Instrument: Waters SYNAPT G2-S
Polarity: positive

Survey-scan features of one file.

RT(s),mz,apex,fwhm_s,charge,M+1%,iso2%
321,418.988,1.3e3,9,-,-,-
321,582.994,1.2e3,11,-,-,-
321,789.988,1.2e3,7,-,-,-
321,772.996,1.0e3,9,-,-,-
321,596.472,9.2e2,7,2,60,-
321,748.993,9.1e2,7,-,-,-
321,494.035,7.6e2,6,-,-,-
321,649.990,7.2e2,10,-,-,-
321,490.959,5.9e2,10,-,-,-
321,572.957,5.6e2,10,-,-,-
321,567.988,5.6e2,11,-,-,-
322,720.013,2.0e3,7,2,55,-
322,830.991,1.6e3,4,-,-,-
322,761.515,1.6e3,8,-,-,-
322,254.982,1.0e3,9,-,-,-
322,678.478,8.9e2,7,-,-,-
322,682.029,8.0e2,3,-,-,-
322,830.015,7.8e2,10,-,-,-
322,755.029,6.0e2,10,-,-,-
322,420.059,5.6e2,8,-,-,-
323,836.544,1.1e3,5,-,-,-
323,256.054,1.0e3,4,-,-,-
323,554.970,9.5e2,9,-,-,-
325,752.509,2.5e3,6,1,20,-
325,835.012,2.4e3,5,1,30,-
325,500.990,2.1e3,10,-,-,-
325,488.045,2.0e3,6,-,-,-
325,664.997,1.8e3,10,-,-,-
325,652.051,1.8e3,8,-,-,-
325,816.058,1.8e3,6,-,-,-
325,734.057,1.7e3,8,-,-,-
325,830.000,7.3e2,9,-,-,-
326,253.984,1.6e3,5,-,-,-
326,349.965,1.4e3,7,-,-,-
326,628.469,1.4e3,5,-,-,-
326,685.963,1.3e3,7,-,-,-
326,185.959,1.2e3,4,-,-,-
326,669.469,1.2e3,4,-,-,-
326,603.960,1.1e3,5,-,-,-
326,513.971,1.1e3,5,-,-,-
